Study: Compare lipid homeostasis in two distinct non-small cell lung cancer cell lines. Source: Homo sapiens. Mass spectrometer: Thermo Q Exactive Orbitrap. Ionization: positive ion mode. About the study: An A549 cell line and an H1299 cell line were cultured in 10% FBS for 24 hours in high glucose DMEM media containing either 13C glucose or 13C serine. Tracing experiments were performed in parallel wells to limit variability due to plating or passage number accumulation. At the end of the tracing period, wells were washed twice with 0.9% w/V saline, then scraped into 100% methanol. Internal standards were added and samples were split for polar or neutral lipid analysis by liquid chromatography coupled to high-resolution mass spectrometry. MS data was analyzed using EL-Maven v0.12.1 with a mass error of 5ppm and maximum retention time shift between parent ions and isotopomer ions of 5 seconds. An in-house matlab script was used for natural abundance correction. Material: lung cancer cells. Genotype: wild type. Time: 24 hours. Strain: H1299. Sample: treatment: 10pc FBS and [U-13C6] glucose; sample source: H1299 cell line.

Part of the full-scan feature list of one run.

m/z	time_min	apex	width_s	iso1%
346.2164	8.06	2.7e5	5	29
438.2978	8.07	1.1e6	5	24
517.3037	8.07	6.0e5	6	22
584.4732	8.07	4.1e5	6	34
455.3291	8.07	3.5e5	5	22
441.3078	8.07	2.9e5	5	20
325.1585	8.07	2.7e5	5	28
472.3339	8.08	5.6e5	6	-
514.3553	8.10	2.2e6	5	26
532.3658	8.10	1.7e6	5	28
496.3444	8.10	9.7e5	5	27
360.3520	8.10	7.2e5	5	22
554.3478	8.11	1.6e6	5	24
676.4549	8.11	3.9e5	10	-
576.3296	8.11	3.5e5	6	27
551.4349	8.13	2.5e5	5	34
376.3056	8.13	2.4e5	5	17
372.1004	8.14	4.2e5	6	11
371.1015	8.15	1.9e6	6	-
554.1763	8.15	1.2e6	6	39
523.3606	8.15	3.3e5	6	28
373.0981	8.15	3.0e5	6	-
355.0700	8.15	2.8e5	7	21
303.2318	8.16	4.3e5	6	20
540.4472	8.18	4.1e5	6	30
688.4999	8.20	9.4e5	6	47
693.4552	8.21	5.7e5	6	48
346.2166	8.22	3.6e5	5	28
255.2320	8.22	3.2e5	6	17
508.3765	8.22	2.8e5	6	28
300.2897	8.23	3.8e5	6	15
289.2738	8.24	3.1e5	6	17
430.3892	8.25	8.9e5	8	27
379.2843	8.27	2.4e5	6	23
271.2058	8.27	9.9e5	10	21
546.3536	8.27	3.3e5	5	27
524.3714	8.28	2.2e6	6	26
523.3609	8.29	4.6e5	5	-
496.4210	8.29	4.5e5	5	25
518.4055	8.29	3.9e5	6	38
483.3683	8.29	3.5e5	5	15
353.3415	8.29	2.4e5	6	23
358.2775	8.30	6.8e5	8	24
484.3788	8.35	5.0e5	9	30
305.2475	8.35	4.0e5	7	20
335.2217	8.38	5.5e5	14	23
482.3242	8.39	3.1e5	5	26
684.3966	8.40	6.1e5	19	-
452.3945	8.41	4.3e5	5	22
659.2875	8.43	1.2e6	5	34
278.2455	8.45	7.1e5	5	15
439.3184	8.46	1.1e6	6	-
440.3231	8.46	5.4e5	6	23
427.3895	8.47	8.8e5	6	26
316.2838	8.51	6.0e5	6	18
356.2762	8.51	5.2e5	5	21
326.3173	8.51	3.9e5	5	-
334.2943	8.51	3.4e5	5	17
366.3099	8.51	3.4e5	5	38
328.3241	8.51	3.3e5	5	27
368.3166	8.51	3.2e5	5	27
353.2662	8.51	3.1e5	6	22
364.3031	8.51	2.5e5	5	-
315.2530	8.52	6.4e5	5	20
324.3106	8.52	2.9e5	5	-
344.3279	8.53	2.4e5	6	-
527.3810	8.54	1.2e6	6	26
408.3683	8.54	2.9e5	6	23
327.1743	8.57	3.1e5	5	25
457.3289	8.59	2.2e6	6	31
435.3468	8.59	6.7e5	6	34
399.3258	8.59	5.9e5	6	27
354.3367	8.59	3.6e5	6	22
473.3029	8.59	3.5e5	5	27
336.3261	8.59	2.8e5	6	19
320.1704	8.60	4.6e5	295	-
485.3342	8.64	2.7e5	5	28
504.3062	8.65	6.8e5	6	24
445.1201	8.67	3.3e5	6	24
325.3140	8.69	3.6e5	3	-
347.3156	8.69	2.7e5	6	25
356.2763	8.70	1.6e6	5	19
316.2838	8.70	1.4e6	5	18
344.3279	8.70	1.0e6	5	38
366.3099	8.70	9.6e5	5	-
346.3346	8.70	8.3e5	5	27
364.3031	8.70	7.4e5	5	-
328.3240	8.70	7.0e5	5	25
324.3106	8.70	6.6e5	5	-
365.3065	8.70	4.5e5	5	-
370.3233	8.70	4.3e5	5	-
343.3245	8.70	4.2e5	5	-
367.3133	8.70	3.9e5	5	-
330.3307	8.70	3.7e5	5	9
327.3206	8.70	3.4e5	5	-
363.2997	8.70	3.3e5	5	-
323.3073	8.70	2.8e5	5	-
353.2662	8.71	2.1e6	6	21
313.2737	8.71	2.0e6	6	20
331.2842	8.71	1.9e6	5	21
